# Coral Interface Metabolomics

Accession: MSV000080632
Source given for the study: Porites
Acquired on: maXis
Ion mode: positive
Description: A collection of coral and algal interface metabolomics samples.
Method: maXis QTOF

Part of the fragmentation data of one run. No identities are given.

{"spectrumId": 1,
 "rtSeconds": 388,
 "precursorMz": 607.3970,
 "mz": [460.2594,317.2059,316.1944,316.0395,315.1890,267.9695,191.1122,175.0074,159.1244,68.9617],
 "y": [69,221,252,62,1000,59,64,58,61,65]}

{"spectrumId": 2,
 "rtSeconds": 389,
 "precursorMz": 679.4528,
 "mz": [389.2296,388.2492,387.2486,377.2313,371.2216,369.1983,363.2335,337.0916,315.1918,89.0497],
 "y": [277,398,1000,167,124,141,124,126,116,136]}

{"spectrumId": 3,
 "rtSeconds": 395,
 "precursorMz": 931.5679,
 "mz": [612.3397,611.3337,567.3393,345.2299,344.2243,343.2220,342.2102,341.2083,325.2106,319.0883],
 "y": [53,169,29,35,260,1000,34,308,73,30]}

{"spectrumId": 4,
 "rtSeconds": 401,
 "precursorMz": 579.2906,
 "mz": [543.2733,387.1380,373.2341,353.2676,303.1234,302.1411,301.1371,245.0705,185.1465,109.1085],
 "y": [89,86,138,86,83,292,1000,98,81,90]}

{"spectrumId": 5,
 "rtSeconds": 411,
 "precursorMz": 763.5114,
 "mz": [417.2940,415.2781,414.2644,413.2646,387.1415,375.2436,374.2260,373.2366,371.1561,354.0890],
 "y": [355,305,264,1000,127,262,191,603,185,139]}

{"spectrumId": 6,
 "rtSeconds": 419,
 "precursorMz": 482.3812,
 "mz": [482.3789,479.2748,397.3145,396.3132,395.3096,380.3192,379.3181,369.2065,337.0951,86.0838],
 "y": [113,79,74,222,1000,101,159,79,95,76]}

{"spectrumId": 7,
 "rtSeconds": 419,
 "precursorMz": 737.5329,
 "mz": [415.2698,394.2393,393.2345,391.2672,390.2673,389.2634,387.2172,373.2617,372.2562,371.2544],
 "y": [75,64,235,52,203,932,139,51,361,1000]}

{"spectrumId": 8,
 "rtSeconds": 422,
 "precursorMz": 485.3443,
 "mz": [485.3440,395.3055,343.2213,239.0825,135.0833,134.9862,131.0836,120.0457,117.0607,97.0158],
 "y": [1000,154,51,47,49,48,51,47,52,51]}

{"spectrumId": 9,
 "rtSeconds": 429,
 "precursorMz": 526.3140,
 "mz": [355.3003,354.2981,342.3047,341.3023,173.0144,155.0023,109.0908,98.9717,89.0448,88.0256],
 "y": [87,130,263,1000,160,262,86,145,86,125]}

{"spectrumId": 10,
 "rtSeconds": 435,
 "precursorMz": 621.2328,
 "mz": [621.2300,561.2222,548.2018,545.2137,544.2066,416.2202,336.2921,331.2622,308.2250,301.1361],
 "y": [1000,167,196,246,543,175,217,148,136,136]}

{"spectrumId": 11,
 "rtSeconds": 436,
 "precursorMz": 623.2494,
 "mz": [623.2439,621.2319,606.2419,605.2363,574.2130,545.2164,544.2039,529.2216,517.2354,337.0977],
 "y": [1000,821,563,807,331,929,591,331,287,303]}

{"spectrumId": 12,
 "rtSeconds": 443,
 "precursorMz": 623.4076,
 "mz": [623.4068,621.2321,606.3979,605.3945,587.3898,549.3343,544.2119,531.3405,295.1627,283.1654],
 "y": [1000,85,78,164,65,61,49,61,159,71]}

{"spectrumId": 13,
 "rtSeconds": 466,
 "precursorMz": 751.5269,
 "mz": [465.2970,449.3273,449.2884,448.2897,447.3597,447.2874,349.2058,339.2847,328.2292,327.2268],
 "y": [94,65,116,196,86,1000,69,66,128,378]}

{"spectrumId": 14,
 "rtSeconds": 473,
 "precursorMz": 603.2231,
 "mz": [603.2206,545.2171,530.2026,528.2102,527.2061,499.2055,498.2078,221.1459,209.1224,157.0944],
 "y": [828,252,252,472,1000,798,383,234,227,286]}

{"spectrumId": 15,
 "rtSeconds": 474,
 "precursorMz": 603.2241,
 "mz": [603.2231,546.2251,544.2016,528.2070,527.2074,521.2556,500.2175,499.2083,498.2049,482.2045],
 "y": [1000,182,196,409,584,184,284,385,485,184]}

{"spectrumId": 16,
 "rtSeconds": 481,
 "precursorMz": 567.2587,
 "mz": [567.2597,550.2484,549.2559,540.2706,539.2664,517.2205,463.2571,325.1509,218.0734,148.9625],
 "y": [1000,130,161,168,448,102,155,115,116,124]}

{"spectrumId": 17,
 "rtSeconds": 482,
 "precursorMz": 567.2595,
 "mz": [567.2608,549.2528,540.2755,539.2614,521.2513,495.2773,492.2792,463.2477,402.2547,379.2887],
 "y": [1000,66,152,280,125,78,64,101,76,63]}

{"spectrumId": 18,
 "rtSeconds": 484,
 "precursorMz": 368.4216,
 "mz": [368.4229,209.0764,197.9771,189.1165,159.1041,152.0966,119.0723,109.0938,107.0744,105.0617],
 "y": [1000,99,87,87,97,109,145,93,102,89]}

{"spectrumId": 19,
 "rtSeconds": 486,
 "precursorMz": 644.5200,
 "mz": [641.2844,581.2625,555.2727,554.2775,549.2359,519.4913,518.4915,501.4866,500.4775,262.2481],
 "y": [173,191,209,593,209,293,1000,251,437,650]}

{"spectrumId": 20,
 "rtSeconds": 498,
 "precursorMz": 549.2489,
 "mz": [549.2490,521.2567,506.2601,505.2545,504.2404,503.2426,493.2330,477.2631,477.2204,476.2149],
 "y": [1000,247,507,228,288,707,196,788,221,581]}

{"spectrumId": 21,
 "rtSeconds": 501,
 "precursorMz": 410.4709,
 "mz": [410.4688,206.9865,205.0747,186.2131,158.1854,127.1060,121.0563,103.0419,98.9720,91.0391],
 "y": [1000,157,137,146,139,171,162,153,292,146]}

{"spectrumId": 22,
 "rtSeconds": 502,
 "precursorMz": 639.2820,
 "mz": [639.2766,578.2542,566.3179,565.2413,550.2494,521.2564,518.4991,500.4814,481.2480,262.2466],
 "y": [781,227,217,1000,236,253,224,330,296,438]}

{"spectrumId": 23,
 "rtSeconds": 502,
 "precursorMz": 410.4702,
 "mz": [410.4697,352.1172,317.1964,242.2901,208.2096,191.1316,129.0590,125.1213,98.9716,98.9068],
 "y": [1000,169,148,196,155,166,157,134,141,150]}

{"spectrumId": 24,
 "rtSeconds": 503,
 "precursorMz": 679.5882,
 "mz": [395.3087,359.2574,354.3074,353.2979,352.2907,351.3397,351.2858,227.9711,176.0586,148.0035],
 "y": [52,74,102,215,277,76,1000,61,51,52]}

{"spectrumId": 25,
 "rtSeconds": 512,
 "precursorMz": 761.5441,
 "mz": [654.9175,613.2567,429.2173,404.3002,404.2647,403.2583,400.9207,308.2325,304.8599,95.0345],
 "y": [80,84,97,129,195,1000,80,83,106,89]}

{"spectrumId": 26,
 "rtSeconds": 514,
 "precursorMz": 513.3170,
 "mz": [513.3174,511.5588,511.3418,453.2749,401.2669,367.3177,331.1903,275.2721,256.2585,205.0092],
 "y": [1000,115,413,146,113,163,130,113,115,106]}

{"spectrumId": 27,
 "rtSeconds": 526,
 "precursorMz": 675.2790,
 "mz": [675.2839,644.2578,643.2523,588.2636,587.2606,585.2376,584.2424,565.2858,502.2448,337.1017],
 "y": [712,240,344,294,1000,178,207,251,161,175]}

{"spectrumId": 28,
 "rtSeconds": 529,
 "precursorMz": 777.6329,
 "mz": [521.3281,402.2305,400.0487,368.3181,367.3140,366.3036,365.3565,365.3004,268.9202,170.9208],
 "y": [61,52,47,81,175,325,50,1000,52,49]}

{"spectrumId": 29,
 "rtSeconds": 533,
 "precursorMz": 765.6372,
 "mz": [440.3482,439.3360,421.3038,369.3202,368.3568,368.3184,367.3166,365.3031,317.2882,139.0633],
 "y": [78,62,126,94,54,180,1000,62,53,60]}

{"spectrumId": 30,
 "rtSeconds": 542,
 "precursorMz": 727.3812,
 "mz": [413.2697,381.3395,356.9163,339.1221,338.1041,337.1021,311.0937,251.1763,213.0853,205.8867],
 "y": [119,78,65,56,262,1000,55,55,54,58]}

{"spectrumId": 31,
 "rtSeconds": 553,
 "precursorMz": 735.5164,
 "mz": [735.5160,675.4867,674.5108,615.3840,537.3557,357.1975,338.3487,337.0995,303.2984,197.0718],
 "y": [1000,42,54,41,43,43,42,79,57,56]}

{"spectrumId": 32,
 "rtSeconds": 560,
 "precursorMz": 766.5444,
 "mz": [653.4934,608.5647,399.8822,365.8484,330.7779,302.8033,259.2136,256.8104,193.9837,193.1512],
 "y": [123,123,133,123,125,159,133,168,125,1000]}

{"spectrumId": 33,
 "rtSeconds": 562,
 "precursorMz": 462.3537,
 "mz": [429.2625,242.2804,240.0548,222.0370,215.1449,197.1265,180.1013,158.0404,138.0898,105.0639],
 "y": [632,689,655,689,632,678,1000,747,712,701]}

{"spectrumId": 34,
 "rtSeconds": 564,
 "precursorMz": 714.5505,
 "mz": [534.4846,517.4927,517.4686,516.4819,505.4741,350.3398,280.2573,263.2490,262.2493,250.2478],
 "y": [188,200,325,483,160,134,145,245,1000,298]}

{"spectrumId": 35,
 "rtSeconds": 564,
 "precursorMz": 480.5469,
 "mz": [480.5469,435.2094,337.1069,305.3145,249.1734,240.1286,184.9192,184.8825,119.0718,111.1069],
 "y": [1000,115,131,111,115,107,106,111,107,113]}

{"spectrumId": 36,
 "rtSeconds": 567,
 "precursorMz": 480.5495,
 "mz": [480.5483,478.8370,441.3523,423.2205,337.1061,316.1917,242.8381,217.0855,184.8803,144.0636],
 "y": [1000,76,79,105,155,79,129,73,74,84]}

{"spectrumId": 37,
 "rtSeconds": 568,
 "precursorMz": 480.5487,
 "mz": [480.5506,320.2091,245.0517,242.2839,208.8813,150.1247,149.0864,133.0737,123.1080,80.9344],
 "y": [1000,65,87,63,62,72,65,63,62,61]}

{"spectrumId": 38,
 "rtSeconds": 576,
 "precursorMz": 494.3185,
 "mz": [492.5404,477.2907,455.3046,422.2333,421.2259,372.7323,366.1698,365.1673,309.0997,149.0500],
 "y": [242,264,221,276,494,187,633,1000,425,187]}

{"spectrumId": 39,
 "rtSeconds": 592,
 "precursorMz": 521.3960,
 "mz": [521.3947,481.5461,481.5128,480.5239,284.2894,282.3153,224.0885,124.0804,123.0704,111.0776],
 "y": [1000,207,186,278,125,151,149,129,121,133]}

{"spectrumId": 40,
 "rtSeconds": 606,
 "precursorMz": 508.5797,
 "mz": [508.5816,506.5681,505.3348,281.9144,242.2742,185.8854,147.0034,142.9868,99.1085,97.0901],
 "y": [1000,132,97,83,84,132,90,82,107,96]}

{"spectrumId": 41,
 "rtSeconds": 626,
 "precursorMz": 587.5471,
 "mz": [587.5441,511.2476,404.2429,270.1281,227.0862,211.0329,198.8570,175.0232,168.8843,140.9734],
 "y": [1000,137,137,131,133,135,171,146,139,135]}

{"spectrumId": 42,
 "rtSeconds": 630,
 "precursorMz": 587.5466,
 "mz": [587.5448,530.3774,474.3075,459.3136,335.0859,329.1448,241.0407,161.1238,133.9162,110.0947],
 "y": [1000,127,230,128,96,96,104,95,104,108]}

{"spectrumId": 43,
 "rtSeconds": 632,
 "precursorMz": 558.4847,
 "mz": [558.4846,300.2831,282.2775,266.1173,264.2638,242.8405,198.8478,196.8579,123.0305,96.9059],
 "y": [1000,169,132,103,124,111,84,108,126,97]}

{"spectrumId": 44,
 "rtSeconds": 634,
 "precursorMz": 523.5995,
 "mz": [523.6030,520.5838,517.4371,398.0516,396.2926,358.8480,271.3177,270.3137,215.0194,85.0836],
 "y": [1000,165,117,169,155,117,131,187,141,119]}

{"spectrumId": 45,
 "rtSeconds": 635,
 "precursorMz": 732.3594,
 "mz": [730.7190,559.4914,558.4849,505.3490,391.2039,350.2055,283.2745,200.8517,137.0426,80.9339],
 "y": [82,259,1000,78,75,78,78,74,78,82]}

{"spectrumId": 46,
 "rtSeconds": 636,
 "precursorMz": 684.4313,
 "mz": [608.3823,560.4948,559.4865,558.4865,495.2700,380.7419,349.2614,215.1360,195.0900,123.0329],
 "y": [105,80,433,1000,91,88,79,105,76,76]}

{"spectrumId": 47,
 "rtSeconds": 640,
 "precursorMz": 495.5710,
 "mz": [495.5713,478.5583,377.2244,283.1743,270.3045,259.0537,243.2532,205.0717,135.0671,95.0364],
 "y": [1000,228,235,221,217,253,221,217,256,231]}

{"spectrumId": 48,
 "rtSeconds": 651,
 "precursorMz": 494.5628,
 "mz": [494.5604,432.2162,415.2518,400.7850,349.1575,307.2906,284.2860,277.0625,120.9535,119.1282],
 "y": [1000,141,100,115,104,115,104,125,98,120]}

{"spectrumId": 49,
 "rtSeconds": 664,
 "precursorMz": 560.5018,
 "mz": [560.5026,439.9993,384.9734,214.9813,213.0039,210.0433,192.9632,167.0188,138.8967,134.9930],
 "y": [1000,121,121,133,129,129,121,125,146,123]}

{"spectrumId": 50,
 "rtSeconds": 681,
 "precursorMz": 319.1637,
 "mz": [319.1654,317.6636,278.1339,276.1236,238.1030,237.1101,236.1010,219.0698,213.1080,136.0786],
 "y": [1000,167,124,108,150,106,169,111,362,145]}

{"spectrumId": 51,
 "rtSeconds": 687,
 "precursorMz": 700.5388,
 "mz": [643.5862,642.5817,586.5110,382.7680,330.8034,214.8332,206.8865,203.8893,196.1412,184.9788],
 "y": [512,1000,220,146,128,136,148,142,123,144]}

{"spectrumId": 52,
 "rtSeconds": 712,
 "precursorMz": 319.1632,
 "mz": [319.1644,263.1076,237.1095,236.1046,213.1045,212.1003,198.1058,163.1010,107.0490,80.9375],
 "y": [1000,143,210,138,277,110,108,126,181,126]}

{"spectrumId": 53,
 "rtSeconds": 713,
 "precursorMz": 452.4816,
 "mz": [452.4803,450.2918,257.2649,229.2270,225.0536,147.1049,116.0989,107.9537,103.9967,102.0807],
 "y": [1000,67,77,118,67,67,69,65,84,127]}

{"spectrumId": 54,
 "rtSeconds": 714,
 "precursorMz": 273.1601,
 "mz": [255.1203,230.1645,230.1342,187.0990,172.0815,159.0817,148.0780,133.0575,108.9672,107.0457],
 "y": [129,189,1000,129,200,131,373,157,138,136]}

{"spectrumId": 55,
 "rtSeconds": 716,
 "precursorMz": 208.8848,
 "mz": [165.1056,151.0660,150.0570,149.0986,148.0777,134.8801,124.0753,121.0673,109.0690,83.0504],
 "y": [140,106,1000,111,310,122,295,112,222,250]}

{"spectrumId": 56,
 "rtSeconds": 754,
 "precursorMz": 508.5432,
 "mz": [508.5411,396.0866,366.1218,284.2907,270.3169,256.2561,231.0514,201.0095,199.0498,80.9321],
 "y": [1000,99,110,224,100,293,116,122,110,100]}

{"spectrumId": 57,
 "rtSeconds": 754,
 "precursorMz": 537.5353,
 "mz": [535.4611,353.1990,299.3032,285.2938,283.2795,282.2756,206.8869,128.0084,90.9641,85.0890],
 "y": [111,143,148,105,148,1000,258,105,114,121]}

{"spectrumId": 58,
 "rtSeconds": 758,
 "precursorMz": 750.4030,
 "mz": [712.3844,711.3751,710.3779,709.3776,510.5638,430.6976,256.8166,233.0199,138.1287,132.9744],
 "y": [141,427,353,1000,140,124,181,100,94,98]}

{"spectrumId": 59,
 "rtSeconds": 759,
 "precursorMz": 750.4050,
 "mz": [750.4050,712.3785,711.3797,710.4627,710.3792,709.4985,709.3769,693.3358,510.5553,432.6942],
 "y": [108,360,416,101,430,105,1000,96,95,107]}

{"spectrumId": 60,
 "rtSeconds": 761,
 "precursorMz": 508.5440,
 "mz": [508.5449,501.9941,381.7080,337.0982,313.3273,284.2914,283.9606,257.2610,256.2608,195.1176],
 "y": [1000,28,28,44,30,77,32,51,127,31]}
